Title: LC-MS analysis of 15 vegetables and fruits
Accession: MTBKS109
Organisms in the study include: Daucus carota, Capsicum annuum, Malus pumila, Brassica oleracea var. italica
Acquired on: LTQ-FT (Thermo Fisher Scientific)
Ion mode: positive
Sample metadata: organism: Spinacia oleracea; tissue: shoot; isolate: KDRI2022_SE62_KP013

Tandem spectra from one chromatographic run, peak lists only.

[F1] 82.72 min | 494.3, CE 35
(183.9 363)
(476.3 1000)

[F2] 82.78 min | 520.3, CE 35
(184.0 1000)
(345.1 54)
(502.4 625)

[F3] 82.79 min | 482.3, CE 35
(184.0 372)
(464.3 1000)

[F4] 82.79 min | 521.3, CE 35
(184.0 1000)
(185.0 248)
(345.1 755)
(346.1 60)
(503.4 726)

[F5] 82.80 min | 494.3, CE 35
(184.0 354)
(476.4 1000)

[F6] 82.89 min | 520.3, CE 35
(184.0 1000)
(345.1 133)
(502.4 706)

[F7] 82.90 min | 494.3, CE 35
(184.1 375)
(476.4 1000)

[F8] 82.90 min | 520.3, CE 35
(184.0 830)
(185.0 198)
(345.1 1000)
(346.2 99)
(503.4 707)

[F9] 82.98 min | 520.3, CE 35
(184.0 1000)
(345.1 174)
(502.4 652)

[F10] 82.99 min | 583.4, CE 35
(181.0 43)
(209.0 70)
(221.1 178)
(364.3 43)
(365.5 40)
(377.4 69)
(399.4 74)
(417.5 42)
(425.3 206)
(443.3 52)
(477.5 50)
(491.4 1000)
(509.5 44)
(537.3 44)
(547.4 63)
(565.4 222)

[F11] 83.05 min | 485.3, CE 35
(184.0 208)
(185.3 205)
(208.2 115)
(209.1 107)
(247.4 132)
(310.7 228)
(313.4 166)
(325.4 160)
(330.1 229)
(371.0 158)
(392.5 158)
(397.3 132)
(406.8 138)
(411.2 304)
(414.7 204)
(423.0 131)
(427.1 206)
(439.8 291)
(441.5 176)
(461.9 249)
(466.3 1000)
(467.3 893)

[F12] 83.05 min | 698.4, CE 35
(318.3 181)
(339.5 274)
(343.1 151)
(345.1 322)
(346.1 1000)
(354.3 301)
(357.1 756)
(358.2 162)
(385.5 558)
(469.6 147)
(536.4 145)
(537.3 649)
(541.5 164)
(574.4 265)
(594.6 348)
(596.6 152)
(615.1 172)
(620.9 291)
(624.2 300)
(663.7 296)
(680.1 575)
(680.8 304)

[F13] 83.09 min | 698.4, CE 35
(228.2 169)
(339.2 897)
(345.2 732)
(346.3 683)
(353.8 412)
(357.2 552)
(404.9 199)
(438.7 179)
(484.4 233)
(512.8 201)
(517.6 228)
(518.9 185)
(525.7 402)
(537.3 229)
(550.0 188)
(568.6 156)
(599.6 173)
(662.3 202)
(665.7 556)
(666.5 182)
(679.9 223)
(680.5 1000)

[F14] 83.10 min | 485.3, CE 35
(183.9 122)
(186.1 125)
(209.1 68)
(218.1 59)
(285.1 55)
(315.3 132)
(326.3 67)
(327.2 70)
(333.5 90)
(359.1 166)
(381.0 65)
(383.2 73)
(393.1 62)
(400.5 59)
(420.7 93)
(439.1 128)
(443.2 62)
(448.3 91)
(449.3 100)
(466.3 321)
(467.2 1000)
(468.4 167)

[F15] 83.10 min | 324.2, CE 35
(268.1 1000)

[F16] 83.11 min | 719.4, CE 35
(325.8 269)
(334.1 431)
(407.4 628)
(413.0 203)
(479.3 228)
(492.5 308)
(493.1 326)
(603.6 210)
(610.9 260)
(619.5 210)
(621.4 204)
(645.5 910)
(661.5 290)
(673.2 240)
(677.2 353)
(683.2 470)
(687.2 554)
(687.9 490)
(695.9 388)
(700.5 232)
(701.4 1000)
(702.3 375)

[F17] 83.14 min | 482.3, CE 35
(184.1 408)
(464.3 1000)

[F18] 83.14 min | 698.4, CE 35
(261.4 191)
(305.2 231)
(338.8 298)
(339.4 544)
(345.1 998)
(346.0 272)
(354.2 213)
(356.9 378)
(359.0 454)
(369.2 210)
(519.0 348)
(519.6 306)
(537.4 684)
(568.5 179)
(594.8 299)
(600.4 473)
(639.4 323)
(649.5 601)
(663.0 262)
(666.3 179)
(680.4 1000)
(689.2 243)

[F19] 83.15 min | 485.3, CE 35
(169.9 203)
(184.1 173)
(212.9 163)
(236.0 361)
(277.0 160)
(325.0 206)
(341.1 404)
(344.4 245)
(369.5 409)
(371.0 149)
(381.3 174)
(411.4 180)
(421.1 208)
(426.2 194)
(443.1 280)
(444.3 160)
(449.5 804)
(458.3 239)
(466.4 239)
(467.4 1000)
(469.7 187)
(475.9 250)

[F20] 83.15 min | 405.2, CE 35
(154.9 60)
(215.1 223)
(233.2 475)
(307.3 1000)
(369.2 51)
(387.2 585)

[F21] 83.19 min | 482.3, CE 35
(184.0 389)
(464.3 1000)

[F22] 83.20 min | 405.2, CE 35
(154.9 55)
(215.1 212)
(233.1 344)
(307.2 1000)
(387.1 470)

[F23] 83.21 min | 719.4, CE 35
(327.0 287)
(329.4 221)
(353.1 217)
(389.3 452)
(439.4 238)
(478.2 214)
(480.1 245)
(489.3 257)
(544.9 213)
(545.7 539)
(563.3 251)
(585.8 577)
(589.4 262)
(593.4 231)
(628.9 219)
(633.3 226)
(654.2 198)
(674.2 494)
(677.3 552)
(701.2 1000)
(702.4 609)
(710.4 470)

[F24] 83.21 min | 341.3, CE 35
(307.2 77)
(325.2 1000)

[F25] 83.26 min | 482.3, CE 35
(184.0 342)
(464.4 1000)

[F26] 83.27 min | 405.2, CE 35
(215.2 205)
(233.1 311)
(307.2 1000)
(387.1 486)

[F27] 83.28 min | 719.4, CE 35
(211.0 562)
(353.3 511)
(357.0 491)
(373.1 700)
(407.0 433)
(408.2 829)
(436.2 467)
(464.3 432)
(481.4 598)
(492.6 401)
(530.8 917)
(557.4 1000)
(573.8 459)
(588.2 501)
(592.5 525)
(621.4 562)
(633.0 389)
(633.7 442)
(645.2 468)
(683.0 896)
(687.6 972)
(701.5 392)

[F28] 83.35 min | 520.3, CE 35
(184.0 364)
(345.1 42)
(502.3 1000)

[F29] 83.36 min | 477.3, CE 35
(159.1 77)
(215.2 110)
(227.2 76)
(233.2 333)
(249.2 195)
(275.1 160)
(277.2 107)
(291.5 93)
(293.2 148)
(301.3 105)
(311.1 302)
(329.3 869)
(343.0 82)
(345.3 76)
(347.2 743)
(351.1 79)
(361.0 77)
(365.2 670)
(441.3 79)
(458.3 109)
(459.3 1000)
(477.3 141)

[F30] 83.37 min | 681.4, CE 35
(286.1 41)
(310.3 48)
(329.1 1000)
(431.4 54)
(519.6 86)
(531.2 53)
(581.2 48)
(583.4 57)
(645.3 140)
(662.8 71)
(663.5 114)
(665.5 81)
(671.7 46)

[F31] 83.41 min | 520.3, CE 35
(184.0 348)
(502.3 1000)

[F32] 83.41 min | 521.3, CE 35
(184.0 288)
(185.0 70)
(345.1 117)
(503.4 1000)

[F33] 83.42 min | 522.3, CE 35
(184.1 235)
(185.0 87)
(186.1 46)
(345.1 42)
(346.1 104)
(347.2 141)
(503.4 83)
(504.5 1000)

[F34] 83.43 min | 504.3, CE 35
(329.0 95)
(333.3 45)
(363.3 116)
(364.3 737)
(443.5 57)
(444.4 43)
(459.1 42)
(487.2 1000)

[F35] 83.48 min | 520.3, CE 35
(184.0 320)
(502.3 1000)

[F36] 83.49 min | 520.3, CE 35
(184.0 200)
(185.0 96)
(186.1 74)
(502.4 42)
(504.3 1000)

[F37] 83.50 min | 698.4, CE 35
(213.1 73)
(260.2 77)
(272.1 54)
(345.1 237)
(346.1 102)
(357.1 1000)
(390.9 98)
(436.3 103)
(480.0 89)
(486.3 130)
(501.2 326)
(517.5 116)
(518.6 295)
(542.3 74)
(575.2 112)
(600.1 165)
(609.5 83)
(611.4 55)
(663.3 59)
(664.7 58)
(680.3 605)
(681.0 150)

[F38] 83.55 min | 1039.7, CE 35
(502.3 311)
(520.3 1000)
(534.4 74)
(623.3 86)

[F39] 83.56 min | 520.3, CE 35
(184.0 210)
(185.1 94)
(186.0 52)
(504.3 1000)

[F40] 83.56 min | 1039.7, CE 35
(502.3 290)
(503.3 130)
(520.3 1000)
(521.4 390)
(534.3 64)
(623.2 77)

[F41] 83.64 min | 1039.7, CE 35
(502.4 377)
(520.3 1000)
(534.4 72)
(623.2 88)

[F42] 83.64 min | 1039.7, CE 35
(502.3 324)
(503.4 73)
(520.4 1000)
(521.3 186)
(534.4 63)
(623.3 93)

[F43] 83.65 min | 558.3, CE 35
(499.2 1000)

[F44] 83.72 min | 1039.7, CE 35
(502.4 329)
(520.3 1000)
(534.3 74)
(623.2 79)

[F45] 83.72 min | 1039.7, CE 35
(502.3 337)
(503.5 79)
(520.3 1000)
(521.3 241)
(534.4 85)
(623.2 103)

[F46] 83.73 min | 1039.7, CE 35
(502.4 290)
(503.4 276)
(504.4 79)
(520.4 937)
(521.3 1000)
(522.3 287)
(534.3 43)
(535.3 72)
(623.3 58)
(624.2 77)

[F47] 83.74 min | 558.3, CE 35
(499.3 1000)
(500.4 48)
(502.3 48)
(540.5 52)

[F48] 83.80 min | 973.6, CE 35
(306.7 552)
(394.4 314)
(452.3 749)
(453.3 229)
(520.7 335)
(521.4 825)
(602.2 245)
(693.3 316)
(747.3 673)
(809.3 1000)
(915.5 624)

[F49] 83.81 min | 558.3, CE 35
(284.3 47)
(499.2 1000)
(521.2 42)
(540.2 69)

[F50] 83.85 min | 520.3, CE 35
(184.0 316)
(502.4 1000)

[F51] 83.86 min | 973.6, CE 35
(452.2 799)
(453.1 777)
(520.0 297)
(693.3 268)
(898.6 1000)

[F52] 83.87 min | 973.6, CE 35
(454.4 466)
(522.4 1000)
(556.9 353)
(640.5 300)
(748.5 219)
(790.7 361)
(821.6 241)

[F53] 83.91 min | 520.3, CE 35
(184.0 309)
(502.3 1000)

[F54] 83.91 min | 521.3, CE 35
(184.0 277)
(185.0 66)
(503.3 1000)

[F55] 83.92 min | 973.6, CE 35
(434.0 478)
(452.2 167)
(503.5 207)
(520.3 613)
(693.1 119)
(948.7 1000)
(955.2 119)

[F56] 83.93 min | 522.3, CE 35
(184.0 243)
(185.0 111)
(186.0 64)
(503.6 260)
(504.4 1000)

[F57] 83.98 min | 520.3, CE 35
(184.0 292)
(502.4 1000)

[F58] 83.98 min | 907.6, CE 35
(313.3 193)
(436.1 206)
(454.1 1000)

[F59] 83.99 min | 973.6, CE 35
(412.2 461)
(454.5 322)
(520.2 561)
(521.7 1000)
(709.0 711)
(766.1 665)
(783.5 964)
(797.3 478)
(914.5 957)

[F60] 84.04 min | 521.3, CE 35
(184.0 264)
(185.1 59)
(503.4 1000)
